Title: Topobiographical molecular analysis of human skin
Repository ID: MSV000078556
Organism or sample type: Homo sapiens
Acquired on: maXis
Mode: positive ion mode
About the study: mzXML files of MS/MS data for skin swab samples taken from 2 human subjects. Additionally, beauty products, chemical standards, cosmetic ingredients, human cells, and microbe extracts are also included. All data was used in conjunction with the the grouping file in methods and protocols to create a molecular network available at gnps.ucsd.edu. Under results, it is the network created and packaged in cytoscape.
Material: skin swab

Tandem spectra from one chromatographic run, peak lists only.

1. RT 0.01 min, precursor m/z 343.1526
Ion m/z,Relative intensity
105.033,33
106.037,5
163.075,100
164.077,20

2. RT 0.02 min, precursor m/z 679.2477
Ion m/z,Relative intensity
243.096,5
337.103,67
338.108,19
365.134,100
366.138,34
367.142,6
423.505,4
443.090,4

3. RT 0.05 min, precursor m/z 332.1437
Ion m/z,Relative intensity
105.032,17
149.059,100
150.063,24
315.119,8

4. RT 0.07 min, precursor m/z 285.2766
Ion m/z,Relative intensity
95.087,11
97.108,12
117.091,11
132.115,12
133.070,8
139.107,9
149.132,10
157.127,11
167.176,8
173.152,11
184.084,9
201.182,8
209.183,5
213.023,9
213.973,8
215.062,9
255.940,8
265.136,9
266.190,8
268.198,8
283.154,9
285.277,100

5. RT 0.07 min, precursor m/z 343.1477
Ion m/z,Relative intensity
105.033,47
163.075,100
164.078,17

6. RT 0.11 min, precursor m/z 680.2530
Ion m/z,Relative intensity
337.104,45
338.107,17
365.136,100
366.138,31

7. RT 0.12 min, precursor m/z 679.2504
Ion m/z,Relative intensity
337.104,41
338.108,7
365.135,100
366.139,16

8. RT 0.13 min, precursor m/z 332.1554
Ion m/z,Relative intensity
105.033,20
106.034,7
149.058,100
150.062,9
313.200,4
315.120,10

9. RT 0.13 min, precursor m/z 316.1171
Ion m/z,Relative intensity
105.033,20
149.060,100
150.061,18
177.096,4

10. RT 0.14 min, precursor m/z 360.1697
Ion m/z,Relative intensity
105.033,28
106.038,5
163.075,100
164.077,12
343.150,4

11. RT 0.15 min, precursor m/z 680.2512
Ion m/z,Relative intensity
337.104,62
338.109,11
365.135,100
366.139,28
367.139,6
651.559,5

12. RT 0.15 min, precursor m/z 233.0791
Ion m/z,Relative intensity
105.033,16
128.947,8
140.987,5
143.948,8
146.962,9
158.958,9
160.993,8
163.075,8
178.999,9
190.949,8
202.122,9
209.062,11
211.126,8
211.754,9
211.927,8
215.062,8
215.196,8
217.108,9
218.069,10
220.135,11
222.128,8
233.076,100

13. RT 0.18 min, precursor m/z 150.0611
Ion m/z,Relative intensity
105.034,100
116.932,17
119.016,16
128.021,19
132.006,20
133.065,15
150.061,43

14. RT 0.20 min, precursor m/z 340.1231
Ion m/z,Relative intensity
105.033,25
126.018,5
135.041,5
145.844,6
149.058,6
163.075,65
173.940,5
194.948,6
195.076,5
209.009,6
209.918,6
214.977,5
222.069,7
243.127,6
251.939,6
276.952,6
281.110,5
292.945,6
295.194,6
318.869,6
319.182,7
324.987,6
325.062,6
328.170,7
337.101,24
338.109,100
338.200,8
340.120,19

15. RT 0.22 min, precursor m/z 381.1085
Ion m/z,Relative intensity
154.052,2
158.931,3
176.939,2
184.049,3
211.925,2
214.918,3
215.926,2
216.959,2
216.996,2
220.986,2
232.929,3
250.011,2
257.970,2
269.026,2
298.017,2
298.679,2
305.070,3
311.069,2
313.109,3
313.196,2
331.212,3
333.028,2
333.244,3
334.130,2
336.080,2
369.044,2
379.063,3
381.111,100

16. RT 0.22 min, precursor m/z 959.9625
Ion m/z,Relative intensity
104.101,5
122.924,5
133.098,5
209.011,5
219.027,5
221.036,5
222.985,5
274.873,6
322.872,7
332.742,5
360.992,5
364.938,6
381.068,5
450.943,6
498.004,5
520.070,6
553.885,5
696.380,5
715.933,5
763.362,5
770.144,5
775.472,5
782.970,5
784.378,5
815.307,5
847.477,5
916.935,8
959.966,100

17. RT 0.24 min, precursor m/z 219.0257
Ion m/z,Relative intensity
98.974,6
104.107,6
105.033,3
110.975,3
115.033,3
122.017,3
126.968,3
127.145,4
132.960,3
136.930,3
155.028,3
163.028,3
170.034,3
175.016,3
176.025,3
176.997,3
177.065,3
182.031,4
186.036,3
190.006,4
191.038,7
192.053,6
200.044,14
203.054,5
209.048,7
210.045,4
217.108,4
219.026,100

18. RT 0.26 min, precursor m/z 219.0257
Ion m/z,Relative intensity
100.079,2
104.107,5
110.976,3
120.066,2
127.006,2
129.100,2
129.978,2
130.049,5
132.047,3
132.100,3
134.120,3
146.021,3
147.115,3
150.988,2
157.087,3
159.062,2
173.054,3
173.125,2
176.120,3
193.000,2
200.046,6
200.112,2
207.021,3
209.056,2
217.060,2
217.103,10
217.129,4
219.026,100

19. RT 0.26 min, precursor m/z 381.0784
Ion m/z,Relative intensity
203.052,100
204.057,7
381.078,67

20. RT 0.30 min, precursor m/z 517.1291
Ion m/z,Relative intensity
133.098,2
159.085,4
174.894,3
192.017,2
217.000,3
217.046,4
219.026,3
309.031,3
330.031,3
335.068,3
335.099,3
336.067,3
336.139,2
337.040,6
337.101,5
338.110,3
339.055,3
339.961,4
347.265,2
353.084,3
353.114,2
365.103,5
372.090,2
383.100,3
410.099,2
411.078,3
412.046,4
517.131,100

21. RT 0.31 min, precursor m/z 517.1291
Ion m/z,Relative intensity
123.009,3
142.998,3
153.015,3
156.980,3
159.073,3
175.064,3
176.102,5
193.237,3
193.997,3
195.068,3
199.008,3
212.014,3
253.057,3
265.053,3
295.064,3
296.755,3
335.072,7
337.044,8
337.105,9
338.110,3
340.065,4
345.108,5
350.023,3
361.099,3
365.109,8
430.124,6
443.181,3
517.132,100

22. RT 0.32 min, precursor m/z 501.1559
Ion m/z,Relative intensity
98.979,4
110.069,3
137.060,4
144.020,3
156.077,5
158.085,3
163.057,6
185.045,3
201.021,3
207.016,4
209.079,3
256.971,3
265.062,3
303.120,4
304.122,3
318.074,5
319.079,5
324.057,4
333.112,3
345.109,4
353.095,4
365.137,4
366.101,3
370.038,3
372.873,3
408.651,3
434.118,3
501.157,100

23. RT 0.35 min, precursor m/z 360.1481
Ion m/z,Relative intensity
105.033,44
106.036,7
116.070,5
127.037,4
145.047,9
163.075,100
164.078,18
165.055,5
182.081,7
325.114,16
343.155,6

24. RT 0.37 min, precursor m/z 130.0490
Ion m/z,Relative intensity
84.049,2
110.978,2
112.088,3
113.012,2
113.059,6
113.964,4
114.056,2
114.092,2
116.007,2
119.016,3
121.031,2
123.009,2
128.030,2
128.099,2
130.050,100

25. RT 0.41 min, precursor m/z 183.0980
Ion m/z,Relative intensity
91.055,17
92.056,8
107.050,11
112.048,8
118.065,8
119.046,19
121.083,10
123.045,22
125.060,19
130.982,9
136.076,79
147.041,14
149.059,16
155.030,8
155.078,10
159.968,8
160.058,8
161.026,8
165.054,100
165.087,13
166.062,8
167.063,8
167.104,14
170.042,10
173.083,9
181.043,8
181.084,16
183.098,70

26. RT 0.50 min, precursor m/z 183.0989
Ion m/z,Relative intensity
95.052,3
99.042,3
117.936,3
119.033,2
122.013,3
123.043,3
125.059,4
129.021,2
133.036,3
135.945,3
136.071,7
139.040,2
140.961,5
141.959,7
145.040,2
153.053,3
153.087,2
155.069,3
157.062,3
159.970,6
165.053,4
165.087,6
165.126,3
167.108,4
170.052,2
181.013,3
181.083,11
183.099,100

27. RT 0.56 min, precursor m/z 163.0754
Ion m/z,Relative intensity
91.056,6
103.054,15
105.033,50
105.064,6
106.037,10
107.050,6
116.031,9
118.066,6
120.081,41
123.078,6
131.048,6
139.056,7
139.983,5
145.084,8
149.980,5
151.024,6
152.042,7
153.051,7
154.058,7
163.075,100

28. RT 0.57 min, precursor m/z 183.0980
Ion m/z,Relative intensity
97.967,11
113.965,5
118.040,6
123.076,5
125.057,6
125.095,6
138.035,7
139.983,5
140.049,5
141.959,10
153.029,6
154.039,8
155.078,5
157.970,6
159.967,4
161.049,7
165.052,7
165.093,6
166.088,6
167.068,6
167.108,15
181.044,9
181.081,8
183.098,100

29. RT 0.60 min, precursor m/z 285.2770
Ion m/z,Relative intensity
105.028,5
111.075,6
117.087,4
120.079,6
123.118,5
135.115,6
143.105,5
152.052,5
155.105,5
155.184,5
159.139,4
163.066,4
163.155,5
171.137,5
177.161,7
183.098,5
184.105,9
209.155,6
222.947,5
225.089,5
229.218,7
243.230,6
264.108,5
266.258,5
279.087,5
283.149,14
283.260,6
285.278,100

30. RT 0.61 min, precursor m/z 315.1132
Ion m/z,Relative intensity
105.033,20
149.059,100
150.060,10
157.085,7
183.096,7

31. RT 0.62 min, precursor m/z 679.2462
Ion m/z,Relative intensity
262.099,5
337.105,37
338.102,15
365.136,100
366.139,24
505.452,4

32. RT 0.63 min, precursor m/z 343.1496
Ion m/z,Relative intensity
105.033,37
106.036,5
163.074,100
164.077,13
183.099,15
341.273,5

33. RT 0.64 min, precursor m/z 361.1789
Ion m/z,Relative intensity
105.033,48
163.075,100
164.079,15

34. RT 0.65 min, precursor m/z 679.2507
Ion m/z,Relative intensity
337.103,50
338.105,19
365.135,100
366.139,32
367.140,11

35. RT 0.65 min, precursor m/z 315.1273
Ion m/z,Relative intensity
105.033,24
127.042,4
149.059,100
149.090,4
150.061,11
183.099,4
187.112,4
276.006,5

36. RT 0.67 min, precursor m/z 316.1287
Ion m/z,Relative intensity
105.033,14
106.039,4
148.887,4
149.059,100
150.065,33
151.061,8
157.081,10
174.002,5
183.103,4
188.008,4
203.070,4
225.125,4
234.038,5
235.097,4
246.156,5
257.105,5
294.990,4

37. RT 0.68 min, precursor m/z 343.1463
Ion m/z,Relative intensity
105.033,39
106.036,6
163.075,100
164.078,23
181.083,4
183.097,13

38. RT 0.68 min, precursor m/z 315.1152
Ion m/z,Relative intensity
105.033,20
149.059,100
150.063,16
157.083,8
242.152,4
253.107,6

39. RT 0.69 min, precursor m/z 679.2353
Ion m/z,Relative intensity
164.080,4
271.968,4
294.130,4
306.837,4
337.103,75
337.272,5
338.103,25
339.104,7
339.129,4
344.156,4
360.931,4
365.069,5
365.135,100
366.136,34
367.143,14
391.127,4
399.078,4
457.025,4
554.072,5

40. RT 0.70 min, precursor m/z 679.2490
Ion m/z,Relative intensity
105.032,4
337.104,39
338.110,11
339.117,9
364.444,5
365.134,100
366.139,15
367.136,7

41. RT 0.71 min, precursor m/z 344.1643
Ion m/z,Relative intensity
105.033,51
163.075,100
164.078,25
183.098,5
317.117,5

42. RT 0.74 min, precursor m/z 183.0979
Ion m/z,Relative intensity
97.059,3
97.967,4
99.004,3
111.078,3
113.963,5
118.044,3
123.048,4
125.058,4
139.964,3
141.958,12
143.958,4
147.027,4
149.095,6
150.061,4
153.056,3
154.062,3
156.062,3
157.973,3
159.969,8
161.966,6
163.071,4
165.086,5
167.108,5
171.057,3
179.964,3
181.046,8
181.082,16
183.098,100

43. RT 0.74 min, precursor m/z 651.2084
Ion m/z,Relative intensity
287.040,4
337.104,100
338.106,30
339.113,12
585.581,4

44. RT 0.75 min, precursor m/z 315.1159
Ion m/z,Relative intensity
105.033,22
149.059,100
150.063,15
151.063,4
157.080,6
172.059,4
183.098,5

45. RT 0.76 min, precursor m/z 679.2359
Ion m/z,Relative intensity
337.102,62
338.105,12
365.135,100
366.138,24
367.140,4

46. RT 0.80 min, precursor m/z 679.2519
Ion m/z,Relative intensity
337.104,39
338.106,10
365.134,100
366.139,18

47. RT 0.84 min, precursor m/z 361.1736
Ion m/z,Relative intensity
105.033,31
163.075,100
164.078,20

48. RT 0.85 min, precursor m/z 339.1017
Ion m/z,Relative intensity
181.082,5
337.104,100

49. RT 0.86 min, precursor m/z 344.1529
Ion m/z,Relative intensity
105.033,50
106.035,9
163.075,100
164.079,24
183.099,8
185.078,6

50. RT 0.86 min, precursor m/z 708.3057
Ion m/z,Relative intensity
105.030,5
181.040,5
233.953,5
237.953,7
294.874,5
300.913,6
365.133,100
366.143,29
366.211,5
367.142,10
367.986,4
388.971,5
417.000,6
441.063,5
441.489,6
489.704,5
501.588,5
526.481,5
559.128,5
564.165,5
578.076,6
637.744,6

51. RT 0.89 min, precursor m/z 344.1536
Ion m/z,Relative intensity
105.033,37
106.036,6
163.075,100
164.079,10
183.097,16
185.081,5
